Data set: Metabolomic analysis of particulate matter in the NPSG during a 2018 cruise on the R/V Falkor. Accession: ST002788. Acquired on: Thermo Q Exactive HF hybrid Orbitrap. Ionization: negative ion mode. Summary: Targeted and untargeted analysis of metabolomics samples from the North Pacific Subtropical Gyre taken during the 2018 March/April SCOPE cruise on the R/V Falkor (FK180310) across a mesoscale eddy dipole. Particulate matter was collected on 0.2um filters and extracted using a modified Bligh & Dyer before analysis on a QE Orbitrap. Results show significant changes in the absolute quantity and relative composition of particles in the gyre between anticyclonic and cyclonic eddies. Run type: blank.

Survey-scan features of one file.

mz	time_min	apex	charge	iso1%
135.055	2.51	2.0e5	-	-
120.019	2.51	1.8e5	-	-
176.082	2.51	1.7e5	-	-
142.040	2.51	1.5e5	-	-
140.046	2.51	1.5e5	-	-
133.059	2.51	1.5e5	-	-
107.037	2.51	1.3e5	-	-
110.043	2.51	1.3e5	-	-
146.024	2.51	1.1e5	-	-
115.014	2.51	1.1e5	-	-
205.072	2.51	1.1e5	-	-
60.947	2.52	2.8e5	-	-
210.059	2.54	2.2e5	-	-
61.036	2.54	2.0e5	-	-
119.024	2.54	1.8e5	-	-
215.074	2.54	1.5e5	-	-
60.980	2.54	1.5e5	-	-
68.013	2.55	8.0e5	-	-
138.066	2.55	3.7e5	-	-
149.046	2.55	2.4e5	-	-
69.008	2.55	2.4e5	-	-
191.093	2.55	1.4e5	-	-
138.030	2.55	1.4e5	-	-
154.946	2.55	1.3e5	-	-
160.062	2.55	1.2e5	-	-
113.035	2.55	1.1e5	-	-
241.108	2.55	9.9e4	-	-
81.045	2.57	6.5e5	-	-
136.051	2.57	6.1e5	-	-
122.035	2.57	5.6e5	-	-
111.055	2.57	5.2e5	-	-
107.024	2.57	4.1e5	-	-
93.033	2.57	3.4e5	-	-
99.019	2.57	3.3e5	-	-
108.019	2.57	3.1e5	-	-
165.077	2.57	2.2e5	-	-
108.056	2.57	2.1e5	-	-
152.046	2.57	2.1e5	-	-
158.046	2.57	2.1e5	-	-
74.024	2.57	2.1e5	-	-
